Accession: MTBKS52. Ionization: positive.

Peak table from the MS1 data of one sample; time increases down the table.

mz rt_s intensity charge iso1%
108.963 800 1.6e1 - -
126.986 800 9.1e0 - -
186.154 800 5.1e0 - -
510.288 800 3.2e1 - -
115.969 801 3.3e1 - -
195.997 801 2.1e1 - -
242.880 801 5.1e0 - -
110.021 802 4.2e1 - -
158.971 802 5.1e1 - -
144.990 802 1.7e1 - -
141.972 803 8.6e1 - -
667.126 804 1.2e1 - -
471.138 805 1.5e1 - -
564.542 805 1.1e1 - -
101.010 805 9.3e0 - -
109.522 805 7.0e0 - -
113.017 805 2.8e1 - -
196.000 805 2.5e1 - -
340.375 805 8.1e0 - -
110.979 806 1.1e1 - -
147.953 806 6.5e0 - -
509.296 806 9.4e1 - -
114.077 806 1.1e1 - -
141.000 807 4.4e1 - -
145.959 807 2.7e1 - -
142.990 807 2.7e1 - -
554.570 807 9.1e0 - -
531.276 807 1.2e2 - -
223.993 807 5.9e1 - -
241.889 808 3.2e1 - -
336.330 808 2.6e1 - -
530.174 808 1.9e1 - -
115.970 808 3.6e1 - -
113.020 808 2.9e1 - -
473.257 809 3.8e1 - -
484.161 809 1.0e1 - -
562.165 809 9.1e0 - -
178.989 809 1.6e1 - -
155.966 809 9.1e0 - -
309.216 809 8.1e0 - -
634.660 809 6.1e0 - -
100.510 810 6.8e1 - -
443.335 810 5.1e1 - -
113.966 810 3.7e1 - -
117.969 810 1.1e1 - -
155.992 810 7.8e0 - -
184.989 811 7.1e1 - -
112.519 811 4.4e1 - -
184.993 812 7.6e1 1 9
111.524 812 6.2e1 - -
494.476 812 8.1e0 - -
113.018 812 3.6e1 - -
165.989 813 3.4e1 - -
128.962 813 1.8e1 - -
338.287 813 1.0e2 - -
604.562 813 1.0e1 - -
435.253 814 6.6e1 - -
111.521 814 5.7e1 - -
482.394 814 2.2e1 - -
182.970 814 9.3e1 - -
143.965 814 7.4e1 - -
622.613 814 8.1e0 - -
319.295 814 5.1e0 - -
113.968 815 2.9e1 - -
241.883 815 2.6e1 - -
156.997 815 1.8e1 - -
530.385 815 1.5e1 - -
588.548 815 6.1e0 - -
158.971 816 3.9e1 - -
101.074 816 2.5e1 - -
438.396 816 2.4e1 - -
185.987 816 6.0e0 - -
137.968 816 1.9e1 - -
513.163 816 7.1e0 - -
225.000 817 1.3e1 - -
108.026 817 7.1e0 - -
128.955 818 1.7e1 - -
570.445 818 1.5e1 - -
532.474 818 9.1e0 - -
464.438 818 8.2e0 - -
141.960 819 4.5e1 - -
183.966 819 2.3e1 - -
520.269 819 1.8e1 - -
562.563 819 8.7e0 - -
138.978 819 2.1e1 - -
538.518 819 1.7e1 - -
614.578 819 7.1e0 - -
110.522 819 6.1e0 - -
100.013 820 2.7e1 - -
142.995 820 2.3e1 - -
564.556 821 2.1e1 - -
115.964 821 3.3e1 - -
167.992 821 9.1e0 - -
664.690 821 8.1e0 - -
101.007 821 7.1e0 - -
478.459 822 1.2e1 - -
580.592 822 1.0e1 - -
436.226 822 9.1e0 - -
108.960 823 8.1e0 - -
140.997 823 4.7e1 - -
113.017 823 3.9e1 - -
125.960 823 9.6e0 - -
338.292 824 5.2e1 - -
115.969 824 3.8e1 - -
487.376 825 2.1e1 - -
319.301 825 2.1e1 - -
103.961 825 7.1e0 - -
112.518 825 3.7e1 - -
141.977 827 8.9e1 - -
223.997 827 6.4e1 - -
138.980 827 2.9e1 - -
461.254 827 1.3e1 - -
284.931 827 1.9e1 - -
153.969 827 1.4e1 - -
245.872 827 1.2e1 - -
335.267 828 6.1e1 - -
491.180 828 3.2e1 - -
576.570 828 1.7e1 - -
563.404 828 1.4e1 - -
424.372 828 1.4e1 - -
553.553 828 8.1e0 - -
100.010 828 2.2e1 - -
128.958 828 1.4e1 - -
507.467 828 6.6e0 - -
565.570 829 7.9e0 - -
243.897 829 3.7e1 - -
508.485 829 1.2e1 - -
436.391 829 1.0e1 - -
166.991 830 1.0e1 - -
112.962 830 9.5e0 - -
172.987 830 5.1e0 - -
141.000 830 4.9e1 - -
111.522 831 6.4e1 - -
165.993 831 4.6e1 - -
113.020 831 3.2e1 - -
184.990 831 8.5e1 - -
143.967 831 7.1e1 - -
429.331 831 5.8e1 - -
525.375 831 2.5e1 - -
101.074 831 2.3e1 - -
144.987 831 1.3e1 - -
589.444 831 9.1e0 - -
108.966 832 1.3e1 - -
100.966 832 8.1e0 - -
112.521 833 4.4e1 - -
101.011 833 1.2e1 - -
114.076 833 6.6e0 - -
163.995 833 6.1e0 - -
100.014 833 2.0e1 - -
183.991 833 1.1e1 - -
114.019 833 9.1e0 - -
155.975 833 9.1e0 - -
297.249 834 1.6e1 - -
223.997 834 6.4e1 - -
492.170 834 9.9e0 - -
357.281 835 6.1e0 - -
149.957 835 5.4e0 - -
593.625 835 1.3e1 - -
153.971 835 1.2e1 - -
141.962 836 3.7e1 - -
112.517 836 4.3e1 - -
113.966 836 2.3e1 - -
658.518 836 2.1e1 - -
337.278 837 9.2e1 - -
263.244 837 1.4e1 - -
336.268 837 1.2e1 - -
139.993 837 1.1e2 - -
113.017 837 4.2e1 - -
158.963 837 2.6e1 - -
142.987 837 2.0e1 - -
165.992 838 2.7e1 - -
110.021 839 2.9e1 - -
101.072 839 2.3e1 - -
223.998 839 7.3e1 - -
154.977 839 4.5e1 - -
676.662 839 7.1e0 - -
355.287 840 2.7e1 - -
604.575 840 1.7e1 - -
527.238 840 4.4e1 - -
196.001 841 1.3e1 - -
112.520 841 3.8e1 - -
137.969 841 2.7e1 - -
592.587 841 2.2e1 - -
541.198 842 1.1e2 - -
182.969 842 9.9e1 - -
580.237 842 4.2e1 - -
137.974 842 2.1e1 - -
140.998 842 5.0e1 - -
538.539 842 1.6e1 - -
537.205 843 8.0e1 - -
184.990 843 7.0e1 - -
618.594 843 1.4e1 - -
711.205 844 5.4e1 - -
520.493 844 1.4e1 - -
270.105 844 1.1e2 - -
140.961 844 2.3e1 - -
183.972 844 1.9e1 - -
610.609 844 1.2e1 - -
592.636 844 1.1e1 - -
607.189 845 2.8e1 - -
291.138 845 1.9e1 - -
304.979 845 6.5e1 - -
570.466 845 2.7e1 - -
779.826 845 7.4e0 - -
113.020 846 3.5e1 - -
101.070 846 2.8e1 - -
709.192 846 1.9e1 - -
114.073 846 1.1e1 - -
271.105 846 5.0e1 - -
337.277 847 8.7e1 - -
538.191 847 5.2e1 - -
1043.443 847 2.8e1 - -
607.182 847 2.6e1 - -
223.994 847 6.4e1 - -
165.994 848 2.7e1 - -
142.992 848 2.0e1 - -
575.460 848 2.6e1 - -
494.469 848 2.1e1 - -
1022.474 849 5.3e1 - -
141.969 849 3.8e1 - -
300.973 849 3.5e1 - -
540.202 849 1.2e2 - -
639.146 849 3.6e1 - -
622.599 849 2.0e1 - -
1014.458 849 1.8e1 - -
100.009 849 1.7e1 - -
578.564 850 2.1e1 - -
481.451 850 1.6e1 - -
488.415 850 1.4e1 - -
290.617 850 9.8e1 - -
1023.450 851 6.4e1 - -
521.235 851 3.7e1 - -
101.073 851 2.9e1 - -
537.198 851 9.7e1 1 48
114.076 851 8.7e0 - -
484.274 852 6.6e1 - -
712.472 852 4.5e1 - -
579.201 853 6.8e1 - -
223.991 853 5.4e1 - -
578.551 853 2.5e1 - -
522.512 853 1.8e1 - -
605.576 853 1.1e1 - -
527.238 853 6.2e1 - -
625.825 853 2.4e1 - -
138.983 853 2.2e1 - -
270.101 854 1.2e2 - -
511.238 854 8.0e1 - -
580.228 854 5.3e1 - -
592.599 854 2.6e1 - -
693.460 854 2.5e1 - -
728.506 854 8.2e1 - -
337.282 854 7.2e1 - -
742.518 854 6.6e1 1 53
967.561 854 6.5e1 - -
550.434 854 4.3e1 - -
140.992 854 4.0e1 - -
749.446 854 2.7e1 - -
1503.674 854 2.6e1 - -
536.535 854 2.4e1 - -
1010.515 854 1.7e1 - -
1021.477 855 1.1e2 1 52
625.847 855 2.6e1 - -
137.964 855 2.0e1 - -
224.997 855 1.8e1 - -
594.583 855 2.2e1 - -
549.420 856 1.2e2 - -
304.987 856 5.9e1 - -
271.195 856 3.2e1 - -
1504.711 856 2.1e1 - -
290.614 856 9.7e1 - -
592.582 856 3.9e1 - -
113.019 856 3.0e1 - -
641.132 856 2.2e1 - -
584.503 856 1.4e1 - -
184.996 857 7.8e1 - -
617.429 857 8.6e1 1 44
600.428 857 6.8e1 - -
143.968 857 5.8e1 - -
713.188 857 2.6e1 - -
658.596 857 1.6e1 - -
617.420 858 1.0e2 1 30
633.423 858 1.0e2 - -
143.964 858 5.6e1 - -
374.310 858 3.0e1 - -
1043.455 858 2.9e1 - -
101.509 858 1.1e1 - -
599.426 859 9.3e1 - -
304.981 859 5.0e1 - -
573.401 859 2.9e1 - -
601.414 859 2.8e1 - -
608.627 859 1.8e1 - -
290.618 859 8.7e1 - -
487.362 859 6.0e1 - -
550.528 859 3.4e1 - -
110.018 859 3.0e1 - -
540.583 859 2.7e1 - -
452.422 860 2.6e1 - -
165.995 860 2.3e1 - -
485.282 860 1.5e1 - -
636.635 860 1.8e1 - -
540.212 861 9.7e1 - -
184.992 861 8.5e1 - -
507.267 861 4.7e1 - -
154.973 861 3.4e1 - -
141.001 862 4.9e1 - -
538.193 862 2.9e1 3 103
491.281 862 2.3e1 - -
580.603 863 3.2e1 - -
143.971 863 5.7e1 - -
552.550 863 4.2e1 - -
496.489 863 3.2e1 - -
687.122 864 1.5e1 - -
110.020 864 2.8e1 - -
543.181 864 2.5e1 - -
444.331 864 2.2e1 - -
584.581 864 1.3e1 - -
494.471 865 3.9e1 - -
711.225 865 3.1e1 - -
467.274 865 2.9e1 - -
524.521 865 2.9e1 - -
115.969 865 2.6e1 - -
224.993 865 1.2e1 - -
536.519 865 2.5e1 - -
440.418 865 1.7e1 - -
464.435 866 2.4e1 - -
685.119 866 1.6e1 - -
158.969 866 1.5e1 - -
633.649 866 1.3e1 - -
101.512 866 1.1e1 - -
114.073 866 1.0e1 - -
355.289 867 3.7e1 - -
580.221 867 3.7e1 - -
113.017 867 3.6e1 - -
624.640 867 1.6e1 - -
676.665 867 1.2e1 - -
184.994 867 8.6e1 - -
270.102 867 7.3e1 - -
100.014 867 2.0e1 - -
578.209 868 6.8e1 - -
644.623 868 2.0e1 - -
593.595 868 1.9e1 - -
442.453 868 1.6e1 - -
553.567 868 1.4e1 - -
540.209 868 6.3e1 - -
578.572 868 3.4e1 - -
484.486 868 2.3e1 - -
562.541 869 3.3e1 - -
564.552 869 2.9e1 - -
652.635 869 1.6e1 - -
302.984 869 6.6e1 - -
243.896 869 4.5e1 - -
399.302 869 3.6e1 - -
367.180 869 2.9e1 - -
660.684 869 1.3e1 - -
537.198 870 3.7e1 - -
101.073 870 3.4e1 - -
284.911 870 2.1e1 - -
509.493 870 2.0e1 - -
326.180 870 1.5e1 - -
443.226 870 7.3e0 - -
112.520 871 4.1e1 - -
552.548 871 3.5e1 - -
496.491 871 3.0e1 - -
506.478 872 4.5e1 - -
520.493 872 3.8e1 - -
566.565 872 3.3e1 - -
634.624 872 2.6e1 - -
245.879 872 2.1e1 - -
114.018 872 1.0e1 - -
458.470 872 1.0e1 - -
663.633 872 9.9e0 - -
114.079 872 1.1e1 - -
291.108 873 1.4e1 - -
506.264 873 8.7e1 - -
672.656 873 1.9e1 - -
605.612 873 1.2e1 - -
186.986 874 4.2e1 - -
101.513 874 1.8e1 - -
554.612 874 1.5e1 - -
532.495 874 3.7e1 - -
492.465 874 3.4e1 - -
551.544 874 1.5e1 - -
635.666 874 1.3e1 - -
112.523 875 3.6e1 - -
100.011 875 2.7e1 - -
178.995 875 2.1e1 - -
128.957 875 8.1e0 - -
630.583 877 2.4e1 - -
616.588 877 2.4e1 - -
622.630 877 3.1e1 - -
417.252 877 2.2e1 - -
535.516 877 1.9e1 - -
304.981 877 1.6e1 - -
422.359 877 1.1e1 - -
708.720 877 6.1e0 - -
140.998 878 6.4e1 - -
480.462 878 4.5e1 - -
184.995 878 8.9e1 - -
352.327 878 1.7e1 - -
519.479 878 1.5e1 - -
